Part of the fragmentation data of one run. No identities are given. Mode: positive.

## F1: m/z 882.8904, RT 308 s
158.043 249
231.060 397
250.120 169
256.163 203
273.072 333
360.101 201
388.097 999
389.100 151
438.179 165
473.184 372
501.180 919
502.183 226
572.215 971
573.220 398
582.230 219
643.252 733
644.259 283
696.272 156
756.334 261
757.339 166
811.300 290
812.310 209

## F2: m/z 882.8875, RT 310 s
158.045 125
231.058 164
250.121 129
256.167 135
273.069 257
360.098 136
388.098 722
438.179 120
473.185 262
474.187 130
480.279 108
501.179 999
502.185 264
572.220 725
573.216 233
643.256 491
696.272 172
756.338 236
757.342 152
811.304 246
812.316 117
856.401 128

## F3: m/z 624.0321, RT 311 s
477.988 52
540.005 106
558.016 37
622.029 999

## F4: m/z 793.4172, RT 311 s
126.022 875
129.102 332
148.002 208
187.105 160
201.122 168
319.244 218
337.253 323
338.256 236
355.257 365
462.266 916
463.272 334
480.276 999
481.279 426
482.280 187
500.217 234
516.199 192
518.223 566
520.269 167
536.235 219
538.274 173
556.261 173
641.357 178

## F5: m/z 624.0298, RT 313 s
475.991 31
477.987 52
540.005 125
558.013 36
622.029 999

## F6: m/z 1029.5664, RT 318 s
126.022 155
129.101 88
230.120 70
272.121 82
319.247 74
335.240 184
337.252 71
355.262 162
371.258 108
460.256 164
462.267 383
478.263 344
479.259 134
480.275 933
481.281 386
482.274 95
496.272 999
497.269 309
498.283 333
499.289 79
514.281 240
515.285 86

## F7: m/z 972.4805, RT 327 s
120.080 312
129.102 490
187.111 200
273.076 214
287.193 196
388.098 366
473.188 332
501.181 824
554.215 196
572.213 758
573.223 375
616.257 184
643.253 999
644.255 407
756.335 369
757.338 200
760.718 230
828.689 207
836.923 207
852.165 232
855.397 273
946.508 182

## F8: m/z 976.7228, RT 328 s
120.082 233
136.074 271
158.042 263
171.145 265
213.159 245
215.140 332
231.060 309
273.070 231
370.086 384
388.097 563
441.258 307
501.182 503
503.191 257
572.219 999
573.223 529
643.261 507
644.258 320
756.343 243
761.955 253
787.395 245
945.466 398
976.728 587

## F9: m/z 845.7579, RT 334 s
110.071 513
120.082 308
129.103 999
149.074 422
167.117 277
186.124 246
187.144 468
201.123 272
211.140 251
215.138 390
260.107 874
261.153 331
286.103 322
300.120 306
373.189 545
401.164 280
520.256 354
654.119 340
668.905 483
732.954 352
733.452 274
788.476 259

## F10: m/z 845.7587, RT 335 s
101.070 534
104.050 445
120.080 631
129.102 957
149.074 704
169.134 416
175.116 465
183.147 357
186.123 587
187.139 596
201.122 654
211.115 372
215.139 806
226.116 423
244.128 379
260.106 999
373.189 454
401.165 425
478.246 377
668.912 594
733.448 359
796.985 401

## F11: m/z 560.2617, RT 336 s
124.088 153
129.103 311
136.075 247
199.070 158
208.101 158
219.145 175
243.150 160
249.124 165
267.174 156
319.231 216
366.156 180
397.287 168
410.312 175
485.357 160
488.083 168
488.118 175
501.287 278
522.216 158
528.178 163
540.244 223
558.248 620
560.256 999

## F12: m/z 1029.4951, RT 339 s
101.071 212
110.072 173
120.079 172
157.099 151
226.083 172
229.146 172
282.187 152
337.250 154
435.683 148
462.266 791
463.271 258
480.279 999
481.284 240
482.285 200
484.233 186
498.280 318
506.231 164
514.274 215
517.297 229
554.238 204
799.353 148
852.447 165

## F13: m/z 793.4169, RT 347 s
126.021 90
227.141 86
319.240 148
337.251 419
338.251 118
462.266 999
463.266 311
464.273 155
480.277 234
481.278 88
484.249 87
498.290 126
500.214 406
501.215 116
502.259 149
518.228 122
519.227 107
520.273 138
536.235 98
538.275 200
554.246 113
560.263 127

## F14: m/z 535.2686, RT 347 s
126.022 178
148.003 722
208.062 110
209.131 108
213.162 120
227.140 160
319.237 160
337.249 472
338.254 98
359.232 180
395.255 353
396.253 107
413.262 519
462.265 999
463.269 277
484.246 537
485.251 146
500.211 440
501.215 133
502.256 383
518.218 194
520.267 244

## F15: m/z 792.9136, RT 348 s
208.061 82
227.144 85
227.179 83
319.241 96
337.251 367
338.251 96
413.264 179
462.265 999
463.268 433
480.279 256
481.275 84
484.253 116
498.284 105
500.212 342
501.217 105
502.213 82
518.225 172
520.270 149
538.277 165
539.273 116
554.240 187
560.262 123

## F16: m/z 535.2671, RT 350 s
126.018 173
148.004 999
208.062 171
213.164 162
227.143 162
227.179 205
319.240 168
337.251 625
338.252 120
359.232 163
395.251 390
413.263 575
462.266 883
463.269 352
480.266 173
484.244 849
485.244 118
500.210 464
501.207 132
502.256 442
518.222 265
520.264 312

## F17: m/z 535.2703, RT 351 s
126.022 161
148.004 999
208.062 128
209.132 115
213.163 114
227.148 110
319.240 152
337.252 495
338.254 167
359.232 98
377.245 106
395.254 362
411.249 81
413.264 573
462.264 589
463.269 306
484.246 656
500.213 322
501.213 105
502.261 364
518.223 271
520.265 288

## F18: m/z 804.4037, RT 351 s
102.057 150
120.080 196
129.102 509
159.091 204
159.113 214
227.142 247
228.150 176
249.092 167
312.127 153
319.237 251
337.251 551
462.268 999
463.273 190
464.265 190
480.276 302
498.285 203
538.275 167
554.241 179
554.258 305
560.252 209
687.704 179
801.846 159

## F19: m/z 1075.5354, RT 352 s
169.136 170
173.124 174
209.088 165
337.245 359
342.194 145
413.261 150
462.265 428
463.267 234
480.278 174
502.192 154
516.192 215
520.274 165
538.279 383
539.284 293
555.234 186
560.260 999
561.265 399
562.262 160
815.394 170
1054.528 156
1055.507 176
1075.544 241

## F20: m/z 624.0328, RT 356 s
393.970 32
477.989 59
540.005 134
558.015 35
622.029 999

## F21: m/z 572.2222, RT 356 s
120.080 277
129.099 161
201.125 203
234.157 149
253.163 199
278.143 149
337.240 185
355.259 205
373.277 167
390.081 171
502.164 161
516.183 484
517.184 247
534.190 669
535.195 283
536.198 247
551.201 215
552.203 474
553.209 253
554.238 999
555.256 217
570.214 199

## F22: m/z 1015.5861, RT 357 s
102.052 155
110.071 153
129.104 181
136.074 194
159.093 139
173.130 155
211.109 122
226.117 143
229.153 328
284.133 140
337.250 308
462.268 999
463.268 410
464.283 169
480.277 404
481.282 219
498.285 200
516.301 161
554.245 149
560.260 128
768.421 122
892.968 124

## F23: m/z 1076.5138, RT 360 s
129.099 225
138.062 236
159.095 181
214.156 283
215.139 189
225.125 204
319.244 210
338.268 179
366.136 208
415.269 196
462.265 527
487.228 280
536.228 179
539.284 217
554.242 482
555.251 232
560.262 999
561.266 221
695.272 200
816.799 189
963.281 202
1045.221 198

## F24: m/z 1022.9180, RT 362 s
120.080 350
129.101 749
136.073 652
159.091 470
174.057 342
185.090 392
243.134 344
254.108 355
288.099 489
357.160 473
358.156 358
462.262 492
472.201 373
502.246 363
542.239 999
554.240 520
622.359 444
631.930 339
706.296 365
717.933 536
824.511 418
824.990 347

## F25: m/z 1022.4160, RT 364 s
129.075 332
129.103 999
146.059 358
159.085 366
174.053 356
176.054 317
187.142 353
201.117 374
205.065 348
244.130 330
288.100 356
289.113 342
295.136 335
337.249 441
342.131 330
462.262 529
480.281 441
542.237 371
543.232 379
824.498 436
890.514 459
997.564 324

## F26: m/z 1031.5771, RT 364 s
129.102 173
155.085 141
199.144 117
226.150 113
228.136 120
243.134 114
301.178 120
310.102 113
337.253 177
338.262 132
453.258 114
462.264 999
463.271 331
480.278 544
481.273 310
498.288 144
500.283 110
538.278 247
542.244 153
554.246 175
717.926 117
825.001 117

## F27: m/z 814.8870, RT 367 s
103.056 249
110.070 374
119.048 257
120.081 558
129.102 999
136.075 289
137.077 251
144.076 251
159.091 328
171.082 245
173.128 807
201.122 385
250.078 259
260.099 324
297.152 307
313.151 339
316.148 351
317.147 263
462.262 309
624.356 289
675.348 332
695.215 257

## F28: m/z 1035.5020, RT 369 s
101.074 213
120.083 382
136.074 504
138.053 199
187.065 264
201.120 187
204.081 255
215.137 358
270.143 180
337.251 259
369.187 183
398.170 197
462.266 999
463.264 194
480.264 201
482.282 227
499.292 204
500.294 176
527.250 227
560.261 259
561.279 247
903.436 181

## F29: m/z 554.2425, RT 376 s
110.071 37
120.082 32
234.169 28
270.189 29
275.121 26
304.083 26
324.121 29
336.112 25
337.253 27
372.720 28
474.037 27
500.209 118
501.223 32
518.226 61
519.229 37
534.219 27
536.240 80
537.232 70
538.232 32
541.752 28
547.772 27
554.244 999

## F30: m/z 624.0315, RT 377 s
393.969 36
477.988 55
540.004 134
558.015 41
622.029 999

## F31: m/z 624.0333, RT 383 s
477.988 41
540.004 127
558.017 37
622.029 999

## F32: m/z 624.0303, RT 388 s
455.986 31
477.988 44
540.005 119
558.014 51
622.029 999

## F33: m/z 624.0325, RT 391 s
393.969 35
475.992 33
477.989 53
540.006 114
558.014 48
622.029 999

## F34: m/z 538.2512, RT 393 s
107.089 23
148.003 76
225.167 25
313.877 23
318.141 26
337.261 32
350.026 24
359.229 28
396.256 23
413.266 54
414.266 42
484.245 52
485.270 29
502.227 162
503.226 54
504.212 32
505.235 37
518.193 25
520.243 241
521.245 103
522.248 55
538.250 999

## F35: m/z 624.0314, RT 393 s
393.970 39
477.987 61
540.005 133
558.016 40
622.029 999

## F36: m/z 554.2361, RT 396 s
130.049 110
184.070 108
197.136 117
221.126 110
287.106 110
356.174 117
366.056 110
366.159 117
374.073 145
394.207 115
396.308 113
415.979 134
428.242 111
435.035 110
475.335 156
502.244 132
518.199 163
519.056 130
520.218 141
536.220 204
538.256 169
554.243 999

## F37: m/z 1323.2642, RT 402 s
103.056 212
110.070 225
120.080 999
129.100 800
136.076 287
169.100 214
183.149 293
199.102 300
226.153 265
235.108 259
276.128 263
284.124 237
328.179 201
334.142 338
339.266 201
464.281 312
679.862 212
1175.722 212
1279.094 193
1292.925 195
1302.620 199
1302.661 222

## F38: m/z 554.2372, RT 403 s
110.065 552
114.958 455
120.080 479
121.107 520
152.062 487
165.109 447
250.111 650
263.120 463
280.698 544
318.183 455
423.810 487
428.106 520
430.101 512
440.956 495
462.722 487
475.281 520
479.669 577
510.257 650
518.219 999
536.218 463
537.223 504
538.262 877

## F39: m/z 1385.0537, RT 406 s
120.081 999
129.101 301
136.078 439
159.074 232
203.126 234
204.085 254
337.248 328
464.272 256
464.294 256
465.282 252
561.267 254
687.600 240
989.892 232
1328.959 244
1347.795 254
1358.999 291
1359.278 232
1359.410 259
1360.804 295
1361.815 250
1375.126 314
1381.562 314

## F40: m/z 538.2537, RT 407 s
110.072 112
127.079 119
131.029 117
133.980 110
148.002 199
162.993 110
175.149 112
199.099 116
205.990 119
267.024 119
283.184 112
359.287 114
413.263 272
414.272 138
484.240 158
485.246 153
502.227 420
516.027 109
520.240 275
521.236 299
522.276 121
538.251 999

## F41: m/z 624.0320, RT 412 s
455.986 34
477.989 46
540.005 118
558.015 48
622.028 999

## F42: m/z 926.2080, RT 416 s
102.055 317
120.081 781
129.064 345
129.103 999
136.076 740
172.077 444
173.130 352
183.148 355
199.105 337
199.173 411
201.125 378
215.142 332
217.132 684
219.078 345
226.114 330
277.118 330
325.191 335
423.357 504
424.363 431
437.184 317
698.358 317
866.196 332

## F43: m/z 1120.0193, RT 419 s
120.081 727
129.066 346
129.102 565
133.060 418
136.074 618
159.074 340
173.128 476
186.087 360
187.143 350
201.087 364
215.133 412
227.070 470
227.101 507
229.081 396
235.104 464
244.092 999
246.108 819
319.196 384
357.139 761
359.170 348
470.228 719
571.265 336

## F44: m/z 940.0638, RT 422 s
110.071 272
120.081 599
129.102 999
136.074 699
141.017 409
159.091 285
183.146 453
201.121 325
214.153 360
226.118 327
227.109 413
229.119 319
230.069 300
233.093 366
259.083 366
357.140 293
423.359 511
441.368 308
486.192 361
599.395 338
743.146 276
917.481 370

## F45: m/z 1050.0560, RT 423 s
120.080 706
129.102 380
133.058 208
136.075 360
183.112 199
187.142 258
199.068 200
199.106 374
201.086 230
215.101 239
215.139 206
217.136 212
218.151 196
227.103 233
229.082 370
235.106 438
242.146 210
244.093 999
246.106 688
258.109 213
357.141 607
488.200 286

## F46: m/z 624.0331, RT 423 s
393.970 31
475.991 32
477.988 51
540.005 116
558.015 45
622.028 999

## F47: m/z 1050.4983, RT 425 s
114.054 280
120.080 446
129.106 288
136.076 357
159.078 283
199.105 376
201.119 280
227.101 480
229.084 411
235.107 237
244.090 999
246.107 430
319.196 283
326.129 223
357.138 815
357.173 513
358.139 361
450.232 230
470.224 311
488.204 219
581.282 223
808.409 285

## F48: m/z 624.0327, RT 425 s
393.970 31
475.995 31
477.988 48
540.004 116
558.014 43
622.029 999
624.032 35

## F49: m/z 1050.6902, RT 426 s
120.081 956
129.100 350
133.059 249
136.075 331
172.074 249
173.057 264
173.128 253
199.106 312
201.121 244
203.104 241
216.093 313
227.103 227
229.082 269
244.091 999
246.108 421
357.138 818
357.176 328
399.173 227
425.207 235
488.197 252
581.278 232
709.346 243

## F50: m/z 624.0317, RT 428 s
455.986 35
475.993 32
477.989 48
540.004 143
558.014 46
622.029 999

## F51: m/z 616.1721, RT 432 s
119.051 66
149.109 71
170.043 72
176.119 74
179.061 120
187.121 74
223.143 65
251.106 69
328.187 64
401.089 67
412.238 81
485.686 70
489.069 65
502.248 71
516.154 65
542.999 65
557.160 384
558.168 284
573.734 74
580.317 77
614.171 79
616.173 999

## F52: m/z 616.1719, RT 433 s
116.021 59
161.093 62
207.112 52
229.204 52
343.239 55
343.921 54
352.160 58
389.421 71
416.207 60
434.081 54
436.964 61
457.914 52
518.472 54
540.146 61
555.166 94
557.161 272
558.166 197
559.181 59
565.374 56
598.152 52
614.191 95
616.174 999

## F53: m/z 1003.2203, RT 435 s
104.055 241
120.081 534
129.102 300
130.062 318
136.074 506
159.091 296
173.127 318
185.091 210
202.082 249
217.119 999
243.128 206
244.133 226
283.147 306
296.119 267
299.135 228
401.200 281
405.190 222
515.290 251
599.281 232
608.285 220
718.410 230
990.094 236

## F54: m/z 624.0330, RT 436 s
475.992 32
477.988 46
540.006 119
558.013 44
622.028 999

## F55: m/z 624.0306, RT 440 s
475.992 32
477.988 42
540.005 116
558.015 42
622.029 999

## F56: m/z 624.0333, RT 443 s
455.985 34
477.989 53
540.006 132
558.015 41
622.028 999

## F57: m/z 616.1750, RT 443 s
104.061 83
157.104 86
237.967 91
248.103 99
265.936 94
321.208 98
332.088 103
386.688 95
411.462 107
412.909 83
486.212 86
540.012 108
546.302 92
554.974 90
557.157 498
557.302 88
558.170 149
559.154 96
568.312 88
573.251 117
574.255 86
616.177 999

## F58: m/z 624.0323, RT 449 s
393.971 33
475.993 31
477.989 57
540.006 135
558.016 36
622.029 999

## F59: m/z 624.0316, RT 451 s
393.970 31
477.986 53
540.005 110
558.016 38
622.029 999

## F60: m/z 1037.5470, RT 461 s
110.071 435
120.079 639
126.059 329
136.076 438
138.057 705
159.108 225
168.063 827
187.143 276
204.086 999
235.110 252
268.160 312
285.113 243
319.128 254
346.128 230
366.137 290
400.160 234
504.227 241
771.826 230
783.296 236
790.067 259
805.379 272
833.418 261

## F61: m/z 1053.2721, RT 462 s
95.048 331
120.081 371
126.053 531
129.103 741
130.064 273
133.060 300
136.073 410
138.055 999
144.066 331
168.066 484
173.127 434
178.050 360
186.075 558
201.119 321
204.088 736
219.154 308
284.193 292
290.081 644
360.147 315
772.334 360
912.480 305
928.487 344

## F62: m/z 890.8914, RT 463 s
120.080 762
129.101 999
136.075 689
143.115 438
157.140 308
159.090 357
183.150 455
187.143 310
200.139 446
201.122 588
204.089 321
214.160 316
215.133 310
216.092 302
226.110 340
276.174 302
288.105 308
326.136 370
369.209 316
403.152 297
441.235 305
579.838 354

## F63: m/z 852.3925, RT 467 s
110.069 84
120.083 145
129.102 268
130.064 82
136.075 175
159.089 157
169.060 88
173.124 84
183.152 95
185.166 113
187.139 137
227.103 83
241.080 89
258.147 98
282.173 95
326.169 95
413.196 84
437.190 999
438.193 303
439.204 113
596.076 87
850.473 85

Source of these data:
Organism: Mus musculus
Mass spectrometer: maXis
Preparation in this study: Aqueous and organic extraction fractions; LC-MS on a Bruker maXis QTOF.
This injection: extract: aqueous
Dataset: Mouse dataset
MassIVE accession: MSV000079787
